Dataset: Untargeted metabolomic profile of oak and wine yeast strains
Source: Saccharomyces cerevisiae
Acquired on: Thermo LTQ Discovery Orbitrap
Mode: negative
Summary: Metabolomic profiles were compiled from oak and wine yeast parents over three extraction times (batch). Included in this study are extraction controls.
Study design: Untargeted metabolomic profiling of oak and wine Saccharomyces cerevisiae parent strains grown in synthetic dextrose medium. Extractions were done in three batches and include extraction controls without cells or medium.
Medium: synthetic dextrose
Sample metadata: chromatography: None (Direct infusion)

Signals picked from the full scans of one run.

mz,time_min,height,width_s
319.925,0.22,6.2e4,6
153.017,0.22,4.9e4,9
361.008,0.22,4.7e4,5
299.015,0.22,3.2e4,3
188.057,0.22,2.9e4,5
145.062,0.23,1.2e6,12
174.078,0.23,9.9e4,5
154.063,0.23,9.8e4,5
167.044,0.23,8.8e4,8
336.962,0.23,6.4e4,5
280.995,0.23,4.8e4,5
341.907,0.23,4.5e4,3
139.008,0.23,4.4e4,4
486.012,0.23,4.2e4,7
173.094,0.23,3.8e4,3
196.071,0.23,3.5e4,7
278.005,0.23,3.1e4,4
199.002,0.23,2.6e4,3
325.126,0.23,4.5e5,4
184.002,0.23,2.1e5,8
134.917,0.23,1.4e5,8
141.018,0.23,1.2e5,4
127.052,0.23,1.1e5,12
156.991,0.23,9.0e4,5
183.018,0.23,8.6e4,8
215.033,0.23,8.4e4,5
354.152,0.23,8.3e4,5
217.012,0.23,6.4e4,5
228.919,0.23,5.1e4,9
281.979,0.23,4.2e4,5
266.005,0.23,4.1e4,9
783.185,0.23,3.8e4,10
201.038,0.23,2.9e4,6
318.951,0.23,2.8e4,3
179.057,0.24,1.1e6,5
359.120,0.24,5.8e5,4
89.025,0.24,4.4e5,13
161.046,0.24,1.9e5,13
143.036,0.24,1.7e5,12
281.108,0.24,1.1e5,9
104.036,0.24,8.5e4,6
302.968,0.24,6.4e4,6
194.947,0.24,6.1e4,8
265.021,0.24,4.5e4,6
314.989,0.24,4.5e4,3
77.970,0.24,3.7e4,4
118.051,0.25,1.0e5,5
131.036,0.25,5.4e4,11
699.841,0.25,4.5e4,4
268.860,0.25,4.4e4,8
169.987,0.25,2.8e4,3
318.018,0.25,2.2e4,4
119.035,0.26,1.9e5,8
283.030,0.26,9.8e4,5
158.971,0.26,5.7e4,9
284.099,0.26,4.7e4,4
352.225,0.26,4.1e4,10
149.046,0.26,3.7e4,4
352.936,0.26,3.4e4,4
783.198,0.27,3.4e4,10
216.125,0.27,3.1e4,5
225.008,0.27,3.0e4,9
141.054,0.28,2.7e4,4
486.003,0.28,4.5e4,4
346.838,0.28,4.2e4,9
212.045,0.29,3.8e4,7
330.864,0.29,3.7e4,11
274.868,0.31,4.8e4,10
256.854,0.31,3.9e4,8
252.886,0.31,3.6e4,9
304.957,0.31,3.2e4,6
290.842,0.32,5.1e4,7
196.859,0.32,3.1e4,7
288.982,0.32,2.6e4,6
318.901,0.33,9.0e4,15
212.912,0.33,2.7e4,4
236.862,0.34,2.3e5,9
159.007,0.34,1.5e5,13
320.844,0.34,1.1e5,9
198.906,0.34,7.4e4,13
211.061,0.34,5.7e4,14
336.819,0.34,4.8e4,4
288.875,0.34,3.9e4,7
322.842,0.34,3.8e4,4
132.937,0.34,3.7e4,11
219.067,0.34,3.0e4,4
173.958,0.34,2.2e4,4
94.981,0.35,2.8e6,11
157.064,0.35,1.6e5,13
59.051,0.35,1.3e5,12
238.860,0.35,5.9e4,12
147.068,0.36,3.7e4,9
235.041,0.36,3.4e4,11
196.963,0.36,8.0e4,10
188.903,0.36,5.3e4,8
382.818,0.36,5.2e4,20
269.249,0.36,4.2e4,6
485.997,0.37,4.3e4,5
145.099,0.38,3.7e4,18
143.108,0.38,3.1e4,3
87.514,0.38,2.7e4,4
276.854,0.39,1.4e5,17
358.800,0.39,9.9e4,9
354.832,0.39,5.8e4,14
262.878,0.39,4.6e4,19
699.840,0.39,4.0e4,2
270.849,0.40,7.1e4,14
256.873,0.40,3.7e4,3
278.852,0.40,3.4e4,6
94.981,0.41,2.7e6,8
220.888,0.41,7.2e5,19
160.950,0.41,3.1e5,8
173.105,0.41,2.4e5,20
116.960,0.41,2.2e5,8
115.017,0.41,1.2e5,16
308.928,0.41,6.4e4,7
154.916,0.41,5.2e4,17
328.850,0.41,4.7e4,3
342.826,0.42,1.8e5,16
254.875,0.42,1.8e5,19
145.105,0.42,2.7e4,3
222.886,0.43,1.1e5,15
376.813,0.43,4.2e4,8
308.836,0.43,3.4e4,5
200.945,0.43,2.9e4,4
250.907,0.43,2.7e4,4
78.967,0.45,2.9e4,4
230.950,0.45,6.3e4,18
304.870,0.46,1.1e5,10
252.961,0.46,2.9e4,8
188.903,0.48,3.5e4,6
680.299,0.49,5.3e4,6
279.003,0.49,3.6e4,13
294.868,0.49,3.5e4,6
216.005,0.49,3.0e4,6
143.108,0.50,3.5e4,6
338.858,0.50,6.3e4,15
699.856,0.50,3.8e4,11
322.884,0.50,3.8e4,2
132.937,0.50,3.2e4,3
196.858,0.52,3.2e4,15
241.218,0.52,2.6e4,6
344.825,0.53,3.6e4,6
145.105,0.53,3.2e4,4
118.943,0.53,2.3e4,3
486.011,0.54,4.9e4,12
783.187,0.54,4.2e4,10
317.025,0.54,3.4e4,7
360.840,0.55,4.8e4,18
192.904,0.56,1.1e5,21
220.981,0.58,3.6e4,19
438.818,0.59,3.1e4,7
145.098,0.60,2.7e4,3
317.714,0.61,3.4e4,5
399.748,0.62,3.9e4,4
162.960,0.63,3.4e4,4
94.981,0.63,3.3e6,9
76.970,0.63,1.1e6,30
322.884,0.63,4.7e4,6
280.904,0.64,2.3e4,3
195.803,0.65,4.4e4,6
225.008,0.66,3.6e4,16
195.796,0.67,5.2e4,4
336.899,0.67,3.2e4,3
132.937,0.69,2.8e4,2
94.981,0.70,2.6e6,3
